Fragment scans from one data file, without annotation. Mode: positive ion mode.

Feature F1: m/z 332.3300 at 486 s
m/z	Abund
332.3296	100
153.0933	6
149.0597	34
73.0308	5

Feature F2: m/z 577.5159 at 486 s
m/z	Abund
577.5163	100
274.9639	76
256.8730	84
56.0565	62

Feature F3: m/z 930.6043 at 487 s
m/z	Abund
653.5479	100
203.6600	6
154.5732	5
121.6880	5
110.8359	5
74.6978	4
72.6165	6
72.6129	5
70.3705	4

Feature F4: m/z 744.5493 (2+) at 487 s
m/z	Abund
744.5512	14
663.0425	10
659.3096	9
196.0737	10
185.0756	9
184.0729	100

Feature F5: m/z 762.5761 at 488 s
m/z	Abund
577.5168	100
184.0723	8

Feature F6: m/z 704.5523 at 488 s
m/z	Abund
704.5518	5
185.0761	4
184.0727	100

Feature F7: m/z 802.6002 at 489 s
m/z	Abund
758.5594	13
730.4528	9
184.0730	100
139.8397	10
80.9089	7

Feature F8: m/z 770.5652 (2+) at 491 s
m/z	Abund
925.4099	7
843.9531	6
770.5637	26
590.0549	6
371.2997	6
185.8136	6
184.0727	100

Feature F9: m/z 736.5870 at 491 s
m/z	Abund
736.5847	9
186.0779	5
185.0766	6
184.0727	100

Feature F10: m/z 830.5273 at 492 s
m/z	Abund
732.5461	26
647.4977	26
542.0312	11
494.2737	11
489.7295	11
198.2057	10
184.0727	100
166.8758	11
116.1000	9
82.8883	8
72.9212	7

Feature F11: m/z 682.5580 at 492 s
m/z	Abund
651.5737	70
565.1763	72
476.9342	86
451.7858	70
438.5331	68
264.2672	100
205.2031	69

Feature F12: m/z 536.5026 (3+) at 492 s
m/z	Abund
714.6016	4
518.4910	54
503.1043	11
500.4840	9
488.4808	6
415.0356	7
300.0619	5
299.0608	28
281.0526	5
280.2625	11
262.2519	100
250.2513	7

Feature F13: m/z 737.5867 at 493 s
m/z	Abund
737.5839	8
664.4135	5
636.7281	5
185.0766	16
184.0727	100

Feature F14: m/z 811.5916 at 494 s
m/z	Abund
738.9700	11
421.1957	9
207.9975	12
186.0777	20
185.0767	34
184.0727	100
83.0972	7

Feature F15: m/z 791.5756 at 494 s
m/z	Abund
650.5209	47
606.5422	7
185.0760	13
184.0727	100

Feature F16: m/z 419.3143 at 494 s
m/z	Abund
368.0366	31
311.2581	28
228.8675	29
210.8277	31
149.0234	100
118.9343	31
85.1013	56
71.0856	100
57.0702	35

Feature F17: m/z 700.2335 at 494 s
m/z	Abund
682.5588	20
520.5071	32
504.5137	4
502.4971	14
355.0682	5
282.2775	7
264.2675	100
252.2673	7

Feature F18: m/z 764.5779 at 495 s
m/z	Abund
764.5794	9
579.5233	58
578.5229	9
577.5175	9
488.0778	7
404.7181	6
398.1101	5
244.8715	4
203.2247	4
184.0725	100
121.0470	5

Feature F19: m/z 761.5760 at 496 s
m/z	Abund
761.5776	10
186.0773	26
185.0764	35
184.0728	100

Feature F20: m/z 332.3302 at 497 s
m/z	Abund
332.3299	100
259.1911	9
251.1600	5
203.1277	10
197.0590	5
149.0594	27
127.9608	4

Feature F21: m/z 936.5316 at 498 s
m/z	Abund
653.5428	100
492.0203	19
481.6900	18
364.8034	21
211.2203	18
84.9922	13

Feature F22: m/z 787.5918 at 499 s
m/z	Abund
787.5941	8
721.8834	5
347.0353	6
249.8929	5
212.0100	5
187.8297	5
186.0781	22
185.0762	37
184.0727	100
93.9310	5
80.1140	4

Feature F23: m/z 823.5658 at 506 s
m/z	Abund
602.1470	24
563.5347	62
427.8874	23
218.9425	30
184.0721	100
110.0976	18
83.0852	22

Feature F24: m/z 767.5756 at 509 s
m/z	Abund
767.5709	4
626.5212	100
625.5137	7
340.2918	24
339.2885	19
203.1789	5
185.0764	15
184.0729	87
95.0853	4

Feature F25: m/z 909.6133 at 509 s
m/z	Abund
632.5594	100
631.5522	31
630.5483	70
506.6216	20
393.5382	19
343.5155	21
129.6402	17
111.2967	17
80.7064	14
65.7879	17
65.1412	13
64.4262	11

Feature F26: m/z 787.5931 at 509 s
m/z	Abund
787.5850	10
565.4462	5
561.7266	5
476.9745	5
432.7057	5
326.2633	5
186.0777	20
185.0763	31
184.0726	100
79.0340	4

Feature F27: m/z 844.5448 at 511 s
m/z	Abund
746.5753	10
277.7617	7
197.0579	7
184.0730	100
172.8919	8
73.0720	7

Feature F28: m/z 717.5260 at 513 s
m/z	Abund
576.5034	10
185.0764	13
184.0728	100

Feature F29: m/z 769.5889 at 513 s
m/z	Abund
718.8940	8
710.4786	14
586.4858	11
564.5060	9
562.7102	7
421.0766	9
336.3777	9
185.0763	16
184.0726	100
146.9821	19
139.8800	6
136.9836	6
113.1231	6
111.0245	6

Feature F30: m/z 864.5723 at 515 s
m/z	Abund
767.0322	25
679.5644	100
335.2472	19
254.4258	24
211.5150	25
191.5437	21
112.4496	18
111.6958	19
91.2950	33
66.8733	21

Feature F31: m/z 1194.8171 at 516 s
m/z	Abund
785.1479	60
305.8014	51
184.3760	58
127.0880	46
103.4941	45
99.4271	48
91.2931	100

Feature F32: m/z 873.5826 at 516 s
m/z	Abund
759.0768	43
613.5492	100
534.8995	38
491.7047	55
474.3953	40
315.7122	40
167.8792	35
114.0671	32
85.1011	54

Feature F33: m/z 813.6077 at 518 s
m/z	Abund
764.7360	12
556.6105	11
548.9503	13
490.9922	12
458.0321	10
395.2385	11
345.7652	11
245.7894	10
186.0777	16
185.0766	27
184.0724	100
116.0242	9

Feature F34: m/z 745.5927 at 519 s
m/z	Abund
745.5899	7
185.0764	12
184.0727	100

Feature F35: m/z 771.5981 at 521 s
m/z	Abund
552.0870	9
281.0924	7
186.0773	21
185.0765	39
184.0727	100

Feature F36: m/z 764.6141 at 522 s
m/z	Abund
764.6049	12
705.7076	5
305.9853	5
184.0727	100
156.1201	4

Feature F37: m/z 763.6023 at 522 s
m/z	Abund
763.6003	17
601.3884	8
529.9279	9
185.0760	22
184.0729	100
171.8108	7
107.8906	6
80.8977	6

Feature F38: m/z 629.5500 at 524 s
m/z	Abund
629.5491	58
341.3049	100
166.8200	51
85.9530	42
71.0854	42

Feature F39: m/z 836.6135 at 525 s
m/z	Abund
184.0728	100
127.8249	7
100.2001	6
92.8393	7
78.5888	6
71.7843	6
70.1134	7

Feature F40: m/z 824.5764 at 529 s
m/z	Abund
794.0776	21
639.5704	100
184.0727	28
140.0123	18
80.9421	22
71.0854	30

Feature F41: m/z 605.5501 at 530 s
m/z	Abund
605.5460	100
509.8518	32
266.2349	27
91.2940	53
62.2582	22

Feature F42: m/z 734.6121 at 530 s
m/z	Abund
184.0726	100

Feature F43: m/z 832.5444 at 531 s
m/z	Abund
811.9370	4
734.5665	23
184.0728	100

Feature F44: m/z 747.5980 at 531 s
m/z	Abund
186.0775	7
185.0765	22
184.0727	100

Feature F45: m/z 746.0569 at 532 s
m/z	Abund
185.0767	10
184.0727	100
146.9814	5

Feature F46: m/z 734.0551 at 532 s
m/z	Abund
184.0728	100

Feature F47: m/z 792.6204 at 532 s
m/z	Abund
184.0728	100

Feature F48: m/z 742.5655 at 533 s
m/z	Abund
734.5635	9
601.5126	7
184.0727	100

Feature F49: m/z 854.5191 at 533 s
m/z	Abund
756.5540	100
697.4764	29
378.9261	22
153.8217	19
146.9811	30
122.1033	19
112.8628	21

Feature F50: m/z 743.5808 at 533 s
m/z	Abund
735.5695	7
734.5663	9
185.0763	8
184.0727	100

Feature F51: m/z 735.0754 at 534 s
m/z	Abund
185.0763	9
184.0728	100

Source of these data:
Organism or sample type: Homo sapiens
Acquired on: Thermo Q Exactive Orbitrap
Run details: extract: butanol-methanol 1:1; genotype: THEM6 overexpression; strain: CWR22res; material: prostate cancer cells; condition: CWR22res_T6_OE; chromatography: Reversed phase; Acquity CSH C18 (100 x 2.1mm, 1.7um)
Study: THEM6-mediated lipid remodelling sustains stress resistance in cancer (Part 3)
